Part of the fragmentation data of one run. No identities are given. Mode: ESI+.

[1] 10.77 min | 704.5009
(648.4458,100)|(648.1104,92)|(648.7772,62)|(417.2704,52)|(475.3107,49)|(446.2879,48)|(504.3291,44)|(409.2676,43)|(438.2893,41)|(388.2459,39)|(467.3115,39)|(562.3710,32)|(447.2911,32)|(649.1133,31)|(446.7889,31)|(533.3443,28)|(380.2476,28)|(117.0941,28)

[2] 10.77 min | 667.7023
(648.1114,100)|(648.4456,85)|(664.1245,66)|(648.7797,46)|(664.4592,27)|(649.1172,20)|(663.7903,17)|(663.4576,10)|(664.7896,9)|(649.4481,6)|(144.0819,4)|(666.1225,3)|(663.1198,3)|(656.4404,3)|(177.1169,3)|(664.9325,3)|(540.8615,3)|(447.2953,3)

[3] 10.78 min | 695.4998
(692.4725,100)|(692.1398,97)|(117.0958,84)|(621.4189,83)|(419.2653,80)|(409.2676,79)|(563.3822,77)|(679.4667,75)|(447.2946,73)|(648.4457,72)|(438.2910,67)|(692.8058,67)|(467.3111,61)|(540.3596,59)|(175.1373,59)|(482.3202,59)|(389.2562,58)|(380.2519,56)

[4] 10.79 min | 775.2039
(775.1956,100)|(696.8083,2)|(438.2896,2)|(409.2699,1)|(697.1447,1)|(760.1852,1)|(697.4824,1)|(389.2552,1)|(648.1168,1)|(447.2978,1)|(496.3405,1)|(760.5292,1)|(711.8209,1)|(99.0853,1)|(424.2724,1)|(679.4553,1)|(680.4673,1)|(737.2387,1)

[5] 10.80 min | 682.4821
(680.9695,100)|(680.7228,98)|(678.9514,86)|(680.4711,76)|(663.1218,57)|(662.7869,56)|(679.2017,53)|(679.4644,45)|(678.6990,35)|(667.6945,23)|(663.4560,21)|(389.2572,20)|(447.3002,19)|(621.4218,19)|(175.1385,17)|(117.0953,16)|(460.3072,16)|(233.1756,15)

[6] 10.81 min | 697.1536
(447.2951,100)|(563.3804,99)|(467.3120,95)|(438.2911,92)|(679.4615,92)|(453.2978,92)|(175.1367,89)|(505.3333,83)|(389.2529,81)|(621.4194,79)|(482.3177,77)|(424.2734,75)|(419.2595,74)|(380.2483,73)|(395.2560,72)|(409.2698,72)|(186.1279,68)|(477.3069,67)

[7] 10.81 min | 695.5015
(692.4724,100)|(693.4646,80)|(482.3176,72)|(693.2054,66)|(679.4611,65)|(447.2933,60)|(692.1343,58)|(409.2697,57)|(692.9604,53)|(389.2516,53)|(563.3780,52)|(453.2935,48)|(424.2727,47)|(496.3243,46)|(621.4171,43)|(651.4304,43)|(505.3341,41)|(511.3352,38)

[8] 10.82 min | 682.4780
(680.7168,100)|(680.4675,82)|(680.9696,77)|(678.9503,65)|(679.4510,47)|(679.2016,43)|(662.7842,29)|(447.2967,27)|(663.1191,26)|(663.4534,26)|(117.0955,24)|(389.2539,21)|(563.3715,19)|(505.3372,19)|(431.2866,19)|(467.3063,19)|(678.6926,18)|(409.2707,18)

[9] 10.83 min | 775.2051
(760.5110,100)|(467.3114,97)|(697.1402,87)|(483.3081,73)|(438.2909,69)|(696.8058,67)|(496.3232,64)|(525.3520,64)|(760.1870,63)|(117.0939,63)|(99.0844,60)|(621.4216,58)|(697.4794,58)|(425.2642,54)|(679.4577,53)|(711.8101,53)|(737.5067,51)|(541.3495,49)

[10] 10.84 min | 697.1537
(453.2926,100)|(447.2922,93)|(679.4537,93)|(482.3128,84)|(424.2739,77)|(395.2499,75)|(467.3070,74)|(438.2850,69)|(621.4121,68)|(511.3339,61)|(117.0937,59)

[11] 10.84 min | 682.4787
(680.7148,100)|(680.4650,74)|(678.9443,53)|(680.9684,53)|(679.4536,42)|(679.1928,34)|(447.2915,28)|(467.3058,23)|(175.1359,22)|(460.3016,20)|(117.0954,20)|(663.1210,20)|(563.3715,18)|(389.2491,18)|(433.2775,17)|(409.2642,17)|(662.7770,16)|(438.7913,16)

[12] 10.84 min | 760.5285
(711.8132,100)|(461.2870,85)|(697.1317,83)|(696.8018,79)|(432.2699,74)|(374.2224,74)|(757.5068,73)|(447.2921,72)|(490.3145,72)|(758.5087,72)|(438.2844,68)|(403.2479,67)|(133.0886,65)|(175.1334,65)|(439.2798,65)|(757.7645,64)|(758.0095,62)|(758.2606,61)

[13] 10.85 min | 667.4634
(648.4408,100)|(648.1048,98)|(648.7762,57)|(663.7820,42)|(664.1187,30)|(664.4448,20)|(649.1058,17)|(563.3770,14)|(115.0800,12)|(409.2638,11)|(496.3229,11)|(389.2476,11)|(663.4533,10)|(447.2926,10)|(505.3327,10)|(665.9449,9)|(175.1350,9)|(117.0929,9)

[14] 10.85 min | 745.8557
(726.4846,100)|(697.1326,83)|(696.8061,72)|(697.4689,57)|(743.5042,37)|(117.0942,37)|(726.1568,36)|(726.8235,34)|(682.1216,34)|(482.3123,34)|(447.2879,33)|(424.2786,32)|(533.3526,31)|(743.1639,30)|(438.2892,30)|(475.8110,30)|(742.1671,29)|(682.7919,29)

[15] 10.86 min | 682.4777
(680.7137,100)|(680.9680,96)|(680.4642,87)|(679.4563,68)|(678.9424,51)|(505.3301,45)|(447.2918,41)|(563.3777,40)|(431.2809,35)|(433.2737,32)|(460.3030,32)|(117.0939,30)|(489.3213,30)|(438.2877,30)|(491.3165,29)|(389.2522,28)|(402.2622,26)|(679.1960,26)

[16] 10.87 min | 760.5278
(757.7630,100)|(758.0140,92)|(758.2647,80)|(737.5044,76)|(461.2921,74)|(745.5012,71)|(548.3596,70)|(438.2869,64)|(682.4580,62)|(621.4164,60)|(563.3758,60)|(490.3135,56)|(758.5142,55)|(403.2480,54)|(745.8306,54)|(757.5114,52)|(758.7557,52)|(461.7918,52)

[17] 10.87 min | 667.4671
(648.1049,100)|(648.4394,81)|(648.7697,43)|(649.1113,33)|(505.3347,33)|(663.7896,32)|(447.2879,30)|(409.2678,30)|(117.0936,29)|(175.1341,26)|(664.1123,25)|(438.2906,25)|(467.3058,25)|(563.3726,25)|(389.2494,23)|(496.3305,22)|(621.4200,18)|(380.2439,16)

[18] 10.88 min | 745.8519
(696.8098,100)|(697.1415,96)|(697.4764,91)|(468.2951,90)|(726.4880,89)|(447.2955,73)|(409.2649,70)|(410.2594,68)|(449.2688,67)|(682.4612,63)|(737.4916,63)|(555.3593,60)|(439.2701,59)|(433.2746,57)|(511.3380,56)|(704.4611,56)|(504.3343,55)|(177.1172,55)

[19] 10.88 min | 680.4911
(677.4546,100)|(677.7056,95)|(677.9581,85)|(678.4548,52)|(678.2062,51)|(678.6996,40)|(678.9460,28)|(677.7887,19)|(117.0954,19)|(447.2881,17)|(438.2917,17)|(621.4137,16)|(665.4400,16)|(489.3190,15)|(678.1245,15)|(409.2665,14)|(433.2780,14)|(505.3326,14)

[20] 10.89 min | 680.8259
(677.7077,100)|(677.9579,74)|(677.4564,55)|(678.2061,47)|(678.7011,45)|(678.4492,44)|(678.9462,30)|(447.2931,23)|(467.3083,21)|(431.2803,21)|(438.2899,19)|(677.7961,18)|(389.2501,18)|(621.4171,17)|(665.4416,17)|(433.2793,17)|(563.3707,16)|(505.3343,16)

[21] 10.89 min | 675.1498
(431.2820,100)|(438.2847,71)|(117.0945,62)|(489.3192,62)|(402.2574,60)|(389.2515,57)|(380.2461,55)|(460.3017,52)|(409.2669,49)|(467.3054,48)|(496.3270,48)|(433.2761,45)|(447.2949,44)|(431.7826,42)|(518.3452,41)|(505.3363,37)|(547.3639,37)|(489.8222,36)

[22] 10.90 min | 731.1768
(682.4627,100)|(682.1234,69)|(728.4995,60)|(711.8129,52)|(711.4805,45)|(712.1495,44)|(727.9927,42)|(417.2673,40)|(727.4852,40)|(447.2930,37)|(728.2400,33)|(682.8023,33)|(446.2870,32)|(715.4727,31)|(438.2837,30)|(460.2893,29)|(388.2498,28)|(679.4630,28)

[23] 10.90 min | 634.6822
(117.0933,100)|(447.2901,98)|(108.0890,65)|(497.3227,59)|(632.4335,57)|(631.6866,55)|(175.1431,52)|(631.3896,51)|(496.3310,49)

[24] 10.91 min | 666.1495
(663.1160,100)|(663.4474,64)|(662.7813,63)|(662.6996,33)|(438.2871,33)|(621.4158,31)|(663.7804,30)|(447.2889,28)|(409.2679,27)|(662.9489,26)|(467.3104,23)|(505.3335,22)|(389.2503,21)|(648.4385,20)|(648.1048,18)|(563.3736,17)|(663.2012,17)|(380.2468,17)

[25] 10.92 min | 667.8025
(447.2911,100)|(505.3352,62)|(467.3090,56)|(621.4177,55)|(117.0940,54)|(389.2518,51)|(409.2692,50)|(313.1990,41)|(380.2489,38)|(438.2901,37)|(438.7904,36)|(563.3761,36)|(175.1345,31)|(467.8111,30)|(648.1061,29)|(496.3314,28)|(525.3513,26)|(157.1254,24)

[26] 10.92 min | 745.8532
(505.3344,100)|(439.2733,98)|(117.0946,92)|(447.2927,90)|(682.4611,86)|(467.3069,86)|(468.3052,82)|(737.4968,82)|(555.3582,78)|(497.3236,77)|(731.1687,76)|(175.1339,76)|(526.3351,73)|(730.8325,72)|(496.3278,71)|(497.8184,70)|(391.2322,68)|(380.2458,65)

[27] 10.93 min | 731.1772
(682.4656,100)|(728.5020,84)|(682.1312,72)|(446.2867,68)|(505.3322,57)|(728.0009,51)|(388.2487,50)|(682.7944,50)|(511.3384,50)|(683.1334,49)|(562.3660,48)|(533.3510,47)|(117.0952,45)|(175.1360,44)|(728.2529,43)|(712.1605,43)|(729.4862,41)|(711.4800,40)

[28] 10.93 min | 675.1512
(671.6994,100)|(409.2686,86)|(447.2923,66)|(431.2815,65)|(489.3204,63)|(460.3041,60)|(467.3067,58)|(438.2867,55)|(402.2610,49)|(375.2377,49)|(380.2480,48)|(496.3297,48)|(467.8087,47)|(389.2537,46)|(518.3402,44)|(373.2386,43)|(431.7847,42)|(433.2791,42)

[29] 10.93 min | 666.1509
(447.2921,100)|(663.1198,98)|(409.2679,92)|(663.4501,86)|(438.2881,84)|(389.2527,82)|(467.3087,80)|(505.3320,73)|(662.7855,72)|(496.3322,70)|(563.3749,63)|(621.4185,58)|(117.0955,49)|(380.2479,48)|(438.7933,44)|(467.8130,41)|(525.3529,41)|(662.6997,39)

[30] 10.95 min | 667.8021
(389.2515,100)|(409.2672,93)|(447.2931,89)|(505.3348,87)|(467.3084,83)|(438.2896,76)|(621.4175,74)|(563.3751,66)|(496.3320,64)|(380.2470,63)|(117.0951,61)|(175.1365,58)|(438.7905,44)|(351.2257,42)|(467.8101,37)

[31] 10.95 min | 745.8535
(730.8253,100)|(526.3422,80)|(438.2893,79)|(667.7910,79)|(731.1624,71)|(439.2797,68)|(505.3376,68)|(737.5031,67)|(468.3019,65)|(410.2591,63)|(563.3724,63)|(447.2945,60)|(389.2486,58)|(409.2619,58)|(496.3275,56)|(497.8246,52)|(555.3578,52)|(380.2474,51)

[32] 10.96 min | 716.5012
(714.4828,100)|(714.2289,95)|(697.1352,74)|(713.9817,64)|(696.7997,58)|(714.9733,56)|(714.7346,54)|(667.7900,53)|(668.1218,49)|(697.4727,48)|(505.3370,30)|(447.2934,25)|(667.4492,24)|(704.2218,22)|(186.1292,22)|(453.2922,22)|(117.0944,21)|(712.8130,20)

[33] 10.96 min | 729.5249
(726.4890,100)|(726.1555,86)|(726.8265,55)|(725.8221,33)|(682.1273,32)|(117.0945,30)|(447.2939,28)|(682.4645,26)|(388.2431,25)|(475.3060,25)|(726.2395,25)|(504.3265,24)|(417.2646,21)|(446.2864,21)|(563.3789,20)|(380.2490,20)|(99.0850,19)|(389.2469,19)

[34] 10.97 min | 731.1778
(446.2848,100)|(447.2923,82)|(467.3097,76)|(175.1364,67)|(475.3053,64)|(438.2868,63)|(533.3453,63)|(621.4196,62)|(505.3333,61)|(117.0956,58)|(682.4652,57)|(563.3781,55)|(409.2677,54)|(389.2524,53)|(682.1286,52)|(679.4626,52)|(728.4942,51)|(380.2466,50)

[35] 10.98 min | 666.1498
(447.2931,100)|(438.2870,81)|(505.3349,78)|(409.2689,78)|(467.3090,68)|(563.3749,68)|(621.4162,68)|(380.2479,67)|(389.2504,64)|(496.3307,60)|(663.4456,50)|(117.0951,47)|(351.2266,42)|(409.7692,40)|(438.7909,37)|(186.1262,37)|(331.2110,36)|(467.8142,36)

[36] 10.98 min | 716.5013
(714.2301,100)|(714.4830,97)|(713.9803,69)|(667.7899,64)|(714.9764,61)|(714.7341,60)|(667.4543,47)|(668.1221,36)|(175.1371,35)|(447.2969,35)|(697.1348,34)|(453.2937,33)|(679.4584,33)|(482.3175,31)|(467.3120,29)|(409.2640,25)|(563.3755,25)|(496.3334,24)

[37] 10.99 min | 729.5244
(726.4879,100)|(725.8167,93)|(726.1563,79)|(726.8268,58)|(446.2866,40)|(447.2945,34)|(682.4650,33)|(505.3322,33)|(389.2508,32)|(475.3059,32)|(475.8078,31)|(679.4523,31)|(727.1603,30)|(467.3097,30)|(504.3269,29)|(117.0937,27)|(409.2705,27)|(175.1366,26)

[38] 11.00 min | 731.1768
(475.3033,100)|(446.2881,88)|(467.3084,83)|(621.4172,81)|(388.2479,80)|(667.4542,76)|(563.3763,74)|(505.3333,74)|(729.4908,72)|(496.3292,71)|(389.2501,69)|(716.8220,65)|(417.2645,65)|(438.7920,65)|(438.2910,64)|(175.1363,62)|(679.4635,60)|(533.3487,60)

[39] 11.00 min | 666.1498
(447.2935,100)|(438.2899,89)|(621.4179,80)|(389.2507,80)|(467.3101,80)|(505.3344,79)|(496.3304,78)|(409.2680,71)|(380.2458,68)|(563.3785,61)|(525.3514,55)|(438.7899,46)|(409.7694,44)|(663.4506,37)|(117.0942,36)|(467.8116,33)|(351.2271,31)|(622.4209,31)

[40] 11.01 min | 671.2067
(667.7897,100)|(668.1243,86)|(668.4587,38)|(667.4555,24)|(668.7928,15)|(669.1275,5)

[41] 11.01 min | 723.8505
(667.7891,100)|(667.4574,91)|(668.1224,54)|(668.4581,29)|(701.8110,17)|(417.2680,16)|(409.2689,16)|(721.4780,16)|(721.8065,15)|(438.2878,13)|(117.0960,13)|(475.3066,13)|(447.2897,11)|(701.4760,11)|(504.3270,11)|(389.2511,10)|(505.3352,10)|(562.3727,10)

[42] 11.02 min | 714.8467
(711.8165,100)|(667.7876,91)|(667.4545,82)|(668.1271,74)|(711.4812,64)|(482.3114,62)|(505.3381,48)|(438.2864,44)|(511.3424,43)|(563.3716,42)|(453.2965,41)|(409.2681,36)|(679.4641,33)|(361.2204,32)|(712.1531,32)|(389.2535,32)|(651.4244,32)|(366.2334,31)

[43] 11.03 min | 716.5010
(714.2325,100)|(714.4824,69)|(713.9823,64)|(667.7905,60)|(714.7306,51)|(714.9822,48)|(511.3377,46)|(482.3162,45)|(424.2734,45)|(467.3092,40)|(563.3767,40)|(709.4734,39)|(453.2952,36)|(668.1245,36)|(667.4577,36)|(447.2948,34)|(438.2857,34)|(380.2485,33)

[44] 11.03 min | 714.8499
(667.7888,100)|(711.8185,64)|(668.1250,58)|(667.4567,50)|(711.4812,49)|(389.2536,43)|(438.2891,42)|(424.2747,40)|(621.4179,40)|(453.2925,39)|(712.1550,38)|(419.2589,34)|(482.3136,33)|(496.3289,31)|(540.3582,31)|(511.3354,30)|(709.4692,30)|(395.2547,29)

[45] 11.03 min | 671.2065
(667.7903,100)|(668.1247,88)|(668.4586,39)|(667.4560,22)|(668.7932,15)|(669.1288,5)

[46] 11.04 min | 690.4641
(667.7888,100)|(667.4546,83)|(668.1227,75)|(668.4595,35)|(687.1351,23)|(687.4687,20)|(688.4686,16)|(686.8022,12)|(687.8054,12)|(688.7212,10)|(668.7891,10)|(688.2150,9)|(687.9688,9)|(670.9452,7)|(688.1428,5)|(671.4451,5)|(671.1870,5)|(669.1278,3)

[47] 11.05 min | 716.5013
(714.4825,100)|(714.2339,91)|(713.9775,59)|(453.2938,48)|(714.9800,46)|(714.7366,44)|(667.4600,42)|(447.2936,39)|(667.7885,39)|(424.2746,37)|(117.0945,32)|(679.4599,32)|(668.1263,31)|(467.3091,30)|(525.3518,30)|(482.8127,30)|(419.2604,28)|(389.2544,28)

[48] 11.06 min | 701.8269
(699.2280,100)|(699.4767,88)|(682.4620,86)|(682.1274,64)|(699.7261,53)|(698.9772,52)|(699.9794,43)|(682.8036,33)|(389.2520,31)|(447.2895,30)|(682.2036,30)|(438.2944,29)|(489.3224,26)|(505.3382,26)|(460.2989,25)|(621.4244,23)|(563.3771,21)|(496.3292,21)

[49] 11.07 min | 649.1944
(117.0944,100)|(645.9308,96)|(645.6721,91)|(108.0888,63)|(115.0781,63)|(438.2953,57)|(647.4440,56)|(133.0909,50)|(137.1100,47)|(621.4147,47)|(646.9733,47)|(646.1878,46)|(490.3106,43)|(646.4259,43)|(483.3152,41)|(563.3857,41)|(87.0476,38)

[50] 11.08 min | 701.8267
(699.4740,100)|(699.2238,89)|(682.4639,75)|(699.7260,62)|(699.9748,50)|(698.9794,50)|(682.1304,47)|(621.4156,45)|(380.2469,38)|(389.2524,38)|(505.3376,37)|(431.2800,33)|(665.4426,30)|(489.3266,30)|(447.2954,30)|(496.3324,30)|(409.2682,29)|(438.2887,28)

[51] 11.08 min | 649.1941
(647.4346,100)|(645.9235,77)|(175.1366,68)|(117.0955,64)|(447.2943,60)|(108.0880,57)|(381.2406,44)|(144.0811,43)|(410.2629,40)|(432.2749,38)|(526.3505,38)|(646.9615,37)|(371.2467,36)|(87.0490,35)|(646.4307,34)|(647.2821,33)|(645.6721,33)|(541.3583,32)

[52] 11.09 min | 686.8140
(667.7910,100)|(667.4546,97)|(668.1255,48)|(668.4646,31)|(683.1329,25)|(683.4664,18)|(671.1932,13)|(671.4406,12)|(438.2862,7)|(679.4620,7)|(117.0928,7)|(389.2522,7)|(670.9496,5)|(99.0839,5)|(666.6968,5)|(157.1273,5)|(671.7035,5)|(186.1254,4)

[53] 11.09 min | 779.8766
(716.8259,100)|(731.1580,93)|(716.4917,91)|(667.7883,86)|(716.1580,75)|(717.1594,71)|(380.2475,70)|(432.2788,68)|(737.5045,66)|(482.3074,64)|(731.4973,64)|(730.8296,62)|(765.4951,60)|(175.1354,59)|(151.0912,59)|(701.4812,58)|(438.2908,55)|(87.0472,54)

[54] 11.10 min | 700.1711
(696.9630,100)|(697.1404,78)|(696.8091,58)|(697.4762,56)|(696.7150,52)|(460.3004,49)|(682.2008,43)|(697.1976,41)|(697.8040,41)|(505.3358,41)|(447.2941,41)|(438.2892,40)|(389.2517,39)|(117.0943,38)|(431.2812,35)|(621.4169,33)|(402.2581,32)|(682.4420,32)

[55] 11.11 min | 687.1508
(667.4551,100)|(667.7924,79)|(668.1198,46)|(668.4565,20)|(671.4434,13)|(438.2855,12)|(467.3069,11)|(505.3334,10)|(447.2943,9)|(409.2684,9)|(671.1923,9)|(621.4131,8)|(685.4544,8)|(380.2469,8)|(670.9405,7)|(563.3688,7)|(496.3271,7)|(389.2514,6)

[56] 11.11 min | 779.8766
(764.8530,100)|(701.8149,99)|(730.8242,86)|(716.4879,77)|(702.1385,71)|(409.2722,70)|(505.3365,68)|(467.3170,66)|(765.5209,60)|(490.3136,58)|(402.2612,57)|(432.2646,56)|(765.1907,56)|(409.7658,55)|(731.1559,52)|(606.3956,50)|(133.0888,50)|(526.3370,49)

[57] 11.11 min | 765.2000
(716.8293,100)|(716.4891,81)|(716.1548,58)|(762.0121,52)|(701.4680,46)|(381.2361,42)|(761.5129,40)|(717.1571,37)|(701.8102,37)|(745.8345,37)|(468.8092,32)|(439.2846,31)|(702.1439,31)|(489.3087,29)|(497.3329,26)|(762.1833,26)|(761.7532,26)|(468.3003,25)

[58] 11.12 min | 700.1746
(696.7109,100)|(696.9605,77)|(697.2107,56)|(697.1441,47)|(438.2903,42)|(697.4722,39)|(467.3103,38)|(431.2806,37)|(380.2503,36)|(621.4153,33)|(402.2561,33)|(496.3275,32)|(563.3739,31)|(679.4544,31)|(433.2771,29)|(518.3428,28)|(505.3329,28)|(489.3213,27)

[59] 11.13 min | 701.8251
(699.2278,100)|(431.2772,96)|(699.4750,87)|(699.7211,86)|(438.2889,80)|(117.0948,75)|(496.3300,75)|(460.3039,74)|(402.2611,68)|(489.3227,64)|(665.4427,62)|(373.2375,58)|(433.2732,58)|(447.2927,57)|(467.3073,56)|(431.7802,56)|(380.2471,55)|(438.7924,54)

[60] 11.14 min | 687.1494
(667.4551,100)|(667.7867,70)|(668.1229,66)|(685.4567,49)|(447.2923,48)|(679.4587,45)|(438.2889,44)|(505.3377,37)|(409.2662,35)|(467.3084,34)|(621.4202,32)|(389.2499,30)|(496.3307,29)|(467.8109,28)|(380.2469,26)|(668.4552,24)|(409.7694,23)|(525.3488,23)

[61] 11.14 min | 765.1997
(701.8027,100)|(475.3044,86)|(762.0044,83)|(716.4877,81)|(687.1355,74)|(389.2495,73)|(686.8031,73)|(157.1264,72)|(716.1551,68)|(762.5200,67)|(468.3018,64)|(497.3247,64)|(716.8217,61)|(117.0951,60)|(410.2608,59)|(717.1546,59)|(409.2701,59)|(526.8355,58)

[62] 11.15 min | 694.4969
(692.9607,100)|(692.2180,100)|(692.4672,99)|(431.2795,83)|(489.3221,79)|(691.9611,70)|(402.2582,63)|(409.2663,61)|(438.2869,60)|(460.3004,59)|(496.3282,57)|(447.2942,54)|(389.2524,50)|(668.1306,48)|(467.3119,47)|(692.7155,44)|(380.2460,43)|(433.2780,41)

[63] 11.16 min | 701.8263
(431.2803,100)|(402.2623,81)|(438.2880,75)|(699.2209,72)|(699.4745,72)|(489.3196,71)|(621.4141,71)|(467.3086,69)|(447.2920,69)|(679.4580,67)|(607.4019,63)|(505.3326,62)|(496.3289,62)|(117.0952,59)|(433.2744,57)|(409.2700,57)|(699.7239,53)

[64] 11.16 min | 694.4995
(692.4653,100)|(692.2166,95)|(691.9668,76)|(692.7162,74)|(402.2595,68)|(692.9624,55)|(431.2808,54)|(496.3285,51)|(467.3133,50)|(389.2498,46)|(438.2874,45)|(518.3411,44)|(375.2352,42)|(460.3008,41)|(409.2693,39)|(491.3236,36)|(489.3205,34)|(373.2406,33)

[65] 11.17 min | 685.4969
(682.4578,100)|(682.7988,56)|(682.1292,46)|(682.2023,44)|(438.2859,40)|(681.9470,39)|(467.3099,33)|(683.1360,32)|(682.6999,31)|(679.4559,30)|(447.2911,29)|(563.3759,29)|(389.2513,28)|(505.3303,28)|(621.4174,27)|(409.2683,27)|(438.7900,25)|(667.4549,20)

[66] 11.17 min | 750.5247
(701.8101,100)|(701.4763,65)|(702.1492,43)|(702.4813,42)|(746.7529,39)|(747.2606,38)|(489.3190,37)|(747.5106,35)|(533.3434,33)|(687.1315,32)|(747.0034,31)|(475.3106,31)|(591.3903,30)|(730.8369,30)|(687.4714,30)|(405.2469,30)|(475.8062,29)|(707.9754,28)

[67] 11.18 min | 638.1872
(226.9526,100)|(395.2564,100)|(438.7953,95)|(635.3865,90)|(497.3334,85)|(554.3691,80)|(381.2345,74)|(475.3052,74)|(410.2568,73)|(634.9305,72)

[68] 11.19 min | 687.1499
(685.4526,100)|(409.2671,52)|(679.4556,52)|(467.3095,48)|(447.2929,47)|(389.2525,46)|(563.3759,44)|(438.2874,43)|(496.3304,38)|(505.3334,35)|(621.4130,29)|(380.2452,28)|(667.7925,27)|(351.2272,26)|(438.7905,25)|(525.3511,24)|(117.0944,23)|(467.8096,23)

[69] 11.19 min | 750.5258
(702.1436,100)|(701.4777,86)|(701.8090,78)|(687.1437,73)|(702.4790,70)|(504.3279,64)|(467.3087,62)|(175.1370,62)|(505.3312,62)|(747.2474,57)|(686.8053,56)|(380.2477,55)|(446.2850,54)|(533.3511,51)|(747.0000,50)|(591.3837,49)|(388.2436,48)|(687.4791,47)

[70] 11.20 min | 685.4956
(682.4577,100)|(467.3103,82)|(447.2924,79)|(438.2878,67)|(679.4573,66)|(682.2023,57)|(380.2461,54)|(682.1312,51)|(505.3345,50)|(409.2671,47)|(389.2509,46)|(681.9532,46)|(496.3301,45)|(621.4149,44)|(682.7949,42)|(563.3754,40)|(496.8319,39)|(117.0955,38)

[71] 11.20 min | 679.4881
(409.2672,100)|(438.2885,92)|(467.3097,92)|(496.3308,82)|(380.2484,78)|(447.2943,69)|(389.2513,62)|(525.3499,57)|(438.7924,56)|(505.3307,43)|(351.2262,42)|(409.7699,40)|(677.4564,38)|(554.3727,38)|(467.8104,34)|(117.0944,33)|(496.8332,33)|(313.1975,30)

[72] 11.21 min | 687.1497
(685.4551,100)|(438.2899,50)|(447.2957,46)|(467.3090,45)|(409.2683,41)|(679.4587,39)|(496.3305,37)|(621.4164,34)|(505.3354,33)|(563.3752,32)|(389.2515,30)|(380.2466,28)|(351.2275,24)|(525.3500,24)|(409.7706,21)|(467.8123,19)

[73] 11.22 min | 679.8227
(409.2679,100)|(467.3092,96)|(438.2901,95)|(447.2930,86)|(496.3287,63)|(380.2499,58)|(525.3511,57)|(438.7907,55)|(677.4596,55)|(389.2523,50)|(117.0944,49)|(351.2265,45)|(467.8084,44)|(554.3721,43)|(505.3325,41)|(409.7686,38)|(175.1358,37)|(380.7477,36)

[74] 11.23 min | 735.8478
(686.8033,100)|(687.1340,71)|(687.4749,69)|(716.1528,41)|(716.4858,35)|(447.2924,34)|(687.8105,33)|(117.0956,28)|(409.2716,27)|(132.1057,24)|(733.1714,23)|(467.3072,22)|(716.8161,22)|(424.2757,22)|(679.4637,21)|(733.5037,21)|(453.2871,20)|(380.2496,20)

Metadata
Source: Mus musculus
Mass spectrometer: impact
Treatment: uninfected control
Infection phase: post
Health: healthy
Method: LC-MS C18 positive ESI, maXis Impact
Material: feces
Latitude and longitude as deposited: 32.84 N, 117.26 W
Time: day 14 post-infection
Extract: 50% methanol
